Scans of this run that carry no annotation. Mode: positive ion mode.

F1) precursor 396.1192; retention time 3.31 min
m/e, abundance
172.0868, 9
216.0758, 7
243.0453, 6
243.0874, 100
244.0906, 17
260.0708, 6
276.0673, 5
279.0877, 7
299.0451, 7
313.0571, 6
317.0576, 10
331.0729, 16
335.0682, 23
336.0681, 4
341.0559, 7
349.0822, 50
350.0846, 7
355.0711, 11
356.1254, 4
359.0664, 21
359.1359, 6
360.0684, 5
373.0801, 23
374.0858, 4
377.0765, 10
377.1446, 71
378.1462, 14
391.0941, 11

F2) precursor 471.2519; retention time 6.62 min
m/e, abundance
120.9660, 8
145.9974, 3
154.9415, 4
172.9522, 6
176.9922, 2
195.0011, 12
210.9686, 3
228.9762, 6
246.9934, 3
290.9384, 4
308.9420, 7
311.1888, 4
311.2581, 50
312.2650, 7
326.9513, 6
351.2506, 9
364.9770, 5
391.1562, 4
413.2098, 11
414.2180, 3
429.1713, 6
431.2173, 100
432.2219, 12
447.1827, 70
448.1862, 17
449.1904, 3
465.1972, 7
466.1903, 3

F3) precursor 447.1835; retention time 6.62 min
m/e, abundance
109.1012, 4
123.1164, 4
136.9325, 6
149.1347, 6
154.9420, 6
172.9514, 8
190.9654, 4
192.9607, 3
210.9639, 3
228.9815, 8
237.2211, 6
246.9894, 4
280.2649, 23
311.1967, 6
311.2590, 100
447.1808, 24

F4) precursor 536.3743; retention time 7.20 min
m/e, abundance
125.1327, 2
155.0865, 2
157.1005, 13
159.1161, 15
160.1206, 2
199.1484, 3
242.2822, 2
251.1795, 4
253.1950, 6
377.2415, 2
377.3215, 100
378.3237, 28
379.3304, 6
395.3309, 5
396.3261, 2

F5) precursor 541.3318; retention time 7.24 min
m/e, abundance
86.0983, 4
104.1078, 45
105.1101, 4
146.9818, 16
184.0733, 7
198.9689, 3
216.9788, 3
240.0977, 3
339.2199, 4
339.2915, 23
340.2953, 4
441.2379, 2
475.2166, 6
485.2649, 100
486.2686, 18
504.2786, 3
504.3457, 13
505.3487, 5
511.7912, 6
512.2937, 4
541.3259, 14

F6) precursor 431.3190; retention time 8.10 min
m/e, abundance
108.0833, 4
121.0994, 2
124.0786, 4
136.0768, 41
137.0832, 3
152.0708, 21
311.2996, 4
398.3112, 3
416.3175, 100
417.3211, 18

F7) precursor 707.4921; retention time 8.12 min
m/e, abundance
133.0867, 5
184.0725, 6
247.2092, 7
707.4950, 100

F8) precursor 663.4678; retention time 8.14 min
m/e, abundance
133.0860, 4
184.0772, 4
247.2069, 4
622.0225, 4
663.4691, 100

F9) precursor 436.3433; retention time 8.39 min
m/e, abundance
134.0611, 29
135.0569, 4
136.0741, 4
152.0715, 100
153.0760, 11

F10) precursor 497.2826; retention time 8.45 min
m/e, abundance
184.0703, 5
441.2172, 19
442.2219, 10
494.3273, 6
494.5664, 6
497.2802, 100

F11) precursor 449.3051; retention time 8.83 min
m/e, abundance
184.0746, 5
447.2860, 9
449.3044, 100

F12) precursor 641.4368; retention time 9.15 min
m/e, abundance
640.4346, 6
641.4376, 100

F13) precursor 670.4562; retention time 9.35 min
m/e, abundance
184.0744, 10
377.3196, 2
622.0358, 3
667.4062, 6
668.4045, 3
670.4587, 100

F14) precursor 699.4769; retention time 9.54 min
m/e, abundance
184.0723, 3
389.2528, 2
559.4395, 5
560.4437, 4
561.4534, 4
563.3875, 2
699.4807, 100

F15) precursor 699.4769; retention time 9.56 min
m/e, abundance
117.0905, 3
184.0718, 2
311.2585, 2
559.4359, 4
699.4794, 100

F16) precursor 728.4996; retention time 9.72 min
m/e, abundance
115.0730, 2
175.1328, 2
184.0743, 3
186.1232, 3
313.1784, 2
389.2462, 3
447.3311, 3
505.3422, 2
573.4963, 3
589.4848, 11
590.5016, 3
728.5009, 100

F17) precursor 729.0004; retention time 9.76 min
m/e, abundance
139.1127, 2
175.1303, 2
184.0732, 6
331.2134, 2
339.2910, 2
393.2961, 2
447.2941, 2
467.4150, 3
563.3854, 2
589.4844, 12
590.4948, 4
591.5011, 2
727.4885, 11
729.0009, 100

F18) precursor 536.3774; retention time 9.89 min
m/e, abundance
124.0395, 100
125.0376, 5
135.1179, 4
171.1173, 6
189.1261, 14
201.1318, 4
243.2122, 6
253.1945, 12
271.2051, 15
282.2754, 4
377.3221, 9
378.3244, 4
395.3273, 5
396.3394, 4

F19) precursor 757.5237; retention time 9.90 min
m/e, abundance
120.9667, 3
164.0104, 3
184.0738, 44
185.0772, 2
186.1283, 2
429.2034, 2
515.4061, 3
613.4810, 12
614.4924, 3
698.4825, 5
699.4749, 2
754.5013, 8
755.4529, 7
757.5215, 100

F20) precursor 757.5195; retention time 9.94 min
m/e, abundance
117.0929, 1
120.9654, 1
165.1231, 1
175.1355, 2
184.0737, 20
185.0731, 1
313.1968, 1
389.2497, 1
390.2522, 1
447.2930, 1
505.3328, 1
575.5081, 1
601.5173, 2
602.5269, 1
613.4860, 3
614.4875, 1
621.4164, 1
679.4565, 1
698.4697, 2
711.4594, 2
737.5046, 1
754.5010, 2
755.4593, 4
757.5195, 100

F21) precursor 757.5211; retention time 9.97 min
m/e, abundance
164.0125, 1
184.0734, 20
185.0721, 1
389.2626, 1
447.3031, 2
448.2931, 1
505.3308, 1
563.3834, 1
575.5032, 1
601.5170, 3
602.5366, 1
613.4799, 1
621.4253, 1
680.4645, 1
699.4807, 1
711.4452, 1
754.4927, 2
755.4560, 3
757.5192, 100

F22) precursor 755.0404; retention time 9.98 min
m/e, abundance
117.0948, 16
164.0060, 11
184.0734, 100
215.1464, 14
447.2928, 14
493.4321, 29
505.3371, 16
601.5247, 16
613.4630, 15
711.4621, 12

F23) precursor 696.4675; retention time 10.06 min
m/e, abundance
104.1075, 5
120.9651, 12
164.0097, 19
184.0739, 100
467.3489, 6
468.3539, 6
493.4229, 6
494.4236, 6
515.4091, 6
533.4567, 13
534.4567, 7
535.4724, 5
555.4410, 24
556.4422, 13
653.4234, 15
654.4244, 9

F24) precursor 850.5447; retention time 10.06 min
m/e, abundance
184.0756, 6
188.0907, 13
206.1068, 3
220.0369, 5
237.2224, 8
268.0577, 4
286.0654, 3
304.0792, 7
467.3424, 5
547.4739, 100
548.4780, 50
549.4778, 12
589.4772, 9
766.5106, 5
832.5425, 4
850.5480, 4

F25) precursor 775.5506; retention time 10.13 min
m/e, abundance
87.0453, 3
117.0913, 10
157.1037, 4
175.1348, 10
184.0741, 100
185.0800, 5
186.1229, 5
233.1756, 4
283.0217, 6
313.1953, 3
331.2090, 4
389.2511, 10
447.2937, 10
503.3201, 3
505.3386, 12
506.3357, 3
563.3777, 11
564.3857, 4
573.4883, 5
621.4174, 11
622.4164, 3
677.4506, 3
679.4645, 7
680.4631, 3
737.5065, 6
738.5062, 3
772.5453, 10
773.5549, 5

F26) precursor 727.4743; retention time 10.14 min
m/e, abundance
87.0452, 3
146.9823, 11
184.0749, 10
203.1289, 2
277.2233, 2
311.2590, 2
381.3032, 2
475.3033, 2
519.4534, 3
520.4546, 2
541.4250, 4
547.4755, 2
587.4763, 8
588.4764, 3
589.4844, 4
590.4731, 2
665.4171, 8
666.4258, 3
704.4727, 3
704.9680, 3
724.4995, 10
725.4866, 3
727.4722, 100

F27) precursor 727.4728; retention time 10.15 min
m/e, abundance
146.9833, 11
151.1128, 2
184.0760, 11
277.2163, 2
339.2883, 2
381.3125, 3
519.4398, 5
541.4252, 5
542.4321, 2
587.4659, 10
588.4272, 2
588.4718, 3
589.4860, 7
590.4875, 2
591.5017, 3
665.4065, 4
666.4221, 4
704.4693, 4
704.9690, 4
724.4927, 8
725.4963, 4
727.4742, 100

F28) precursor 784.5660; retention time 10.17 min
m/e, abundance
117.0882, 8
157.0939, 5
184.0734, 100
186.1254, 8
389.2495, 13
447.2931, 9
505.3365, 11
547.4796, 7
561.3575, 7
563.3782, 6
621.4129, 9
679.4619, 9

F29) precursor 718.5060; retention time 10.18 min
m/e, abundance
74.0614, 3
109.1018, 2
135.1147, 4
149.1304, 2
219.2100, 5
237.2206, 10
238.2276, 2
310.2750, 3
311.2597, 6
475.2923, 3
547.4745, 100
548.4759, 44
549.4784, 9
575.5113, 2
701.7843, 2

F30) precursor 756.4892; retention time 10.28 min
m/e, abundance
184.0734, 30
200.1216, 3
521.4593, 9
547.4727, 3
617.5120, 4
733.4831, 3
733.9843, 3
754.5115, 5
756.4960, 100

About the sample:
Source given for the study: food metagenome
Mass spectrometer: maXis
Study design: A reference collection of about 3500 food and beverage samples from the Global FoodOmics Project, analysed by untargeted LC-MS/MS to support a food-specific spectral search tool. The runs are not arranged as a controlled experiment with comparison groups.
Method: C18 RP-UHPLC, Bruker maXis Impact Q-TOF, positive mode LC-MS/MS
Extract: ethanol
Material: food and beverage
Data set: Global Foodomics dataset 3500
Tags: food
